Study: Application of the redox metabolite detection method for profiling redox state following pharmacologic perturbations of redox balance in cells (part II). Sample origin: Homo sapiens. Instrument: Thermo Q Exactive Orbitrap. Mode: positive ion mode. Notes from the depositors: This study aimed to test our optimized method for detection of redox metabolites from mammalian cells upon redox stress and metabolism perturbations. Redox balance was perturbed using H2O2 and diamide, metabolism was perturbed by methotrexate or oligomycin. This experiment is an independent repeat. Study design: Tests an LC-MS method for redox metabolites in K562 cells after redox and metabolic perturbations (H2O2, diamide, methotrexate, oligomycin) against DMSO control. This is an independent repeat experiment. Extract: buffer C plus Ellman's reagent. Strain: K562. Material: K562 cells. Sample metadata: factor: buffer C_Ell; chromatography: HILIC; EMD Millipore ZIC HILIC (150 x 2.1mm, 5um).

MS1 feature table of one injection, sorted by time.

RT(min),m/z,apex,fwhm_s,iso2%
18.99,866.758,4.9e5,19,-
18.99,729.792,4.8e5,23,-
18.99,802.782,4.8e5,21,-
18.99,864.783,4.7e5,17,-
18.99,855.764,4.5e5,15,-
18.99,950.737,4.4e5,17,-
18.99,762.764,4.2e5,15,-
18.99,870.701,4.1e5,17,-
18.99,811.801,4.1e5,19,-
18.99,968.773,3.9e5,19,-
18.99,793.765,3.9e5,15,-
18.99,848.718,3.8e5,19,-
18.99,274.897,3.8e5,15,-
18.99,886.764,3.8e5,17,-
18.99,897.755,3.5e5,17,-
18.99,837.726,3.0e5,17,-
18.99,340.860,2.9e5,23,-
18.99,815.746,2.8e5,17,-
18.99,758.819,2.7e5,11,-
18.99,540.348,2.3e5,15,-
18.99,888.738,2.3e5,19,-
18.99,562.328,2.2e5,9,-
18.99,252.025,1.9e5,32,-
18.99,157.083,1.7e5,26,-
18.99,526.830,1.6e5,19,-
18.99,593.329,1.5e5,11,-
18.99,708.311,1.5e5,15,-
18.99,784.743,1.5e5,21,-
18.99,70.754,1.5e5,17,-
18.99,647.782,1.5e5,15,-
18.99,635.319,1.3e5,9,-
18.99,890.708,1.3e5,15,-
18.99,781.301,1.3e5,11,-
18.99,73.196,1.1e5,17,-
18.99,72.758,1.1e5,17,-
18.99,75.200,1.1e5,9,-
18.99,943.687,1.0e5,15,-
18.99,236.072,9.9e4,30,-
19.03,466.841,7.6e5,19,-
19.03,342.885,7.5e5,23,-
19.03,771.782,4.6e5,21,-
19.03,711.754,4.3e5,17,-
19.03,740.783,4.2e5,21,-
19.03,659.776,3.1e5,19,-
19.03,835.755,2.7e5,19,-
19.03,917.764,2.6e5,21,-
19.03,910.720,2.4e5,21,-
19.03,908.746,2.4e5,13,-
19.03,128.963,2.3e5,9,-
19.03,655.329,1.5e5,9,-
19.03,976.664,1.3e5,11,-
19.03,929.759,1.2e5,11,-
19.03,823.795,1.2e5,15,-
19.03,129.154,9.8e4,19,-
19.03,484.843,9.3e4,28,-
19.03,128.921,8.5e4,15,-
19.07,316.187,5.8e5,41,-
19.07,128.915,4.1e5,19,-
19.07,939.747,2.9e5,17,-
19.07,128.938,2.0e5,9,-
19.07,297.920,1.9e5,26,-
19.07,128.970,1.8e5,9,-
19.07,866.722,1.5e5,9,-
19.07,315.905,1.1e5,11,-
19.07,296.051,1.1e5,17,-
19.07,253.931,8.4e4,11,-
19.07,235.080,7.5e4,24,-
19.07,266.897,7.3e4,17,-
19.10,128.961,3.4e5,9,-
19.10,89.107,1.4e5,30,-
19.10,186.944,1.3e5,6,-
19.10,256.058,1.2e5,21,-
19.10,425.286,9.3e4,22,-
19.10,226.936,6.6e4,19,-
19.14,292.907,6.9e4,11,-
19.17,98.984,6.9e4,9,-
19.21,685.280,3.9e5,26,-
19.21,729.245,3.1e5,22,-
19.21,707.262,1.8e5,19,-
19.21,365.125,1.7e5,22,-
19.21,206.943,8.4e4,17,-
19.21,610.183,7.5e4,35,-
19.24,142.948,9.6e4,22,-
19.24,919.738,7.5e4,11,-
19.24,583.275,5.1e4,20,-
19.28,162.929,9.3e4,24,-
19.28,941.718,5.9e4,9,-
19.32,136.950,6.4e4,17,-
19.32,223.063,5.4e4,33,-
19.32,551.813,5.2e4,11,-
19.35,144.927,8.5e5,7,-
19.35,343.144,5.9e5,37,-
19.35,130.142,5.6e4,17,-
19.35,418.871,4.8e4,15,-
19.35,313.175,4.7e4,24,-
19.39,228.006,5.9e4,11,-
19.39,602.789,5.2e4,9,-
19.39,421.334,4.9e4,79,-
19.39,228.195,4.9e4,17,-
19.43,356.855,5.2e5,11,-
19.43,396.848,4.2e5,9,-
19.43,462.820,3.4e5,9,-
19.43,568.784,2.7e5,9,-
19.43,502.812,2.3e5,9,-
19.43,343.645,1.7e5,35,-
19.43,440.838,1.3e5,9,-
19.43,84.911,9.7e4,20,-
19.46,250.891,9.0e5,11,-
19.46,290.884,7.3e5,11,-
19.46,184.920,4.9e5,11,-
19.46,146.925,2.9e5,13,-
19.46,334.873,1.7e5,9,-
19.46,284.196,7.7e4,20,-
19.46,340.267,7.5e4,22,-
19.46,252.889,7.3e4,9,-
19.46,123.040,5.4e4,28,-
19.50,266.865,7.9e5,11,-
19.50,306.857,5.4e5,9,-
19.50,372.829,3.5e5,9,-
19.50,388.803,2.9e5,7,-
19.50,268.863,1.2e5,7,-
19.50,350.847,1.2e5,9,-
19.50,156.945,4.8e4,15,-
19.54,322.831,5.1e5,9,-
19.54,200.894,5.0e5,11,-
19.54,404.777,2.2e5,9,-
19.54,444.770,1.9e5,9,-
19.54,366.821,1.3e5,9,-
19.54,324.829,1.1e5,9,-
19.54,648.655,7.4e4,9,-
19.54,202.892,6.3e4,13,-
19.54,590.777,5.0e4,9,-
19.57,282.839,9.2e5,13,-
19.57,78.956,4.8e5,22,-
19.57,338.805,4.5e5,11,-
19.57,382.795,2.1e5,13,-
19.57,420.751,2.0e5,13,-
19.57,284.837,2.0e5,13,-
19.57,340.803,1.5e5,11,-
19.57,542.690,1.4e5,9,-
19.57,482.751,1.2e5,15,-
19.57,544.752,1.0e5,11,-
19.57,476.718,9.7e4,11,-
19.57,422.749,8.1e4,9,-
19.57,582.707,7.3e4,9,-
19.57,682.662,7.0e4,11,-
19.57,478.716,6.7e4,9,-
19.57,384.793,6.1e4,11,-
19.57,344.839,6.1e4,11,-
19.57,444.795,5.8e4,9,-
19.61,558.663,1.3e5,11,-
19.61,520.708,9.9e4,13,-
19.61,782.618,7.0e4,11,-
19.61,644.707,6.0e4,13,-
19.61,620.662,5.3e4,9,-
19.61,560.661,4.8e4,11,-
19.64,162.899,1.1e6,24,-
19.64,218.866,2.2e5,24,-
19.64,600.679,7.4e4,33,-
19.64,302.809,5.4e4,15,-
19.64,657.645,5.4e4,15,-
19.64,160.908,5.0e4,13,-
19.68,216.867,1.0e6,24,-
19.68,398.769,3.7e5,28,-
19.68,356.777,2.1e5,28,-
19.68,260.857,2.1e5,24,-
19.68,498.726,2.0e5,33,-
19.68,360.813,1.9e5,24,-
19.68,598.681,1.5e5,31,-
19.68,536.682,1.4e5,35,-
19.68,438.723,1.4e5,26,-
19.68,492.691,1.1e5,35,-
19.68,538.681,1.0e5,24,-
19.68,500.723,9.7e4,35,-
19.68,250.843,9.3e4,41,-
19.68,636.637,9.1e4,28,-
19.68,760.636,9.1e4,35,-
19.68,562.724,8.8e4,22,-
19.68,161.905,8.4e4,26,-
19.68,494.689,8.2e4,33,-
19.68,736.593,8.1e4,31,-
19.68,700.635,7.5e4,31,-
19.68,662.680,7.4e4,28,-
19.68,624.724,6.6e4,28,-
19.68,618.653,6.1e4,24,-
19.68,762.635,5.7e4,31,-
19.68,900.547,5.2e4,26,-
19.68,160.894,5.0e4,20,-
19.68,638.635,4.8e4,33,-
19.68,262.855,4.8e4,17,-
19.72,354.779,6.8e5,24,-
19.72,332.161,6.3e5,35,-
19.72,177.878,3.8e5,20,-
19.72,138.919,3.6e5,28,-
19.72,436.725,3.1e5,33,-
19.72,338.831,2.8e5,17,-
19.72,176.867,2.5e5,13,-
19.72,560.726,1.8e5,31,-
19.72,460.769,1.7e5,26,-
19.72,176.885,1.6e5,9,-
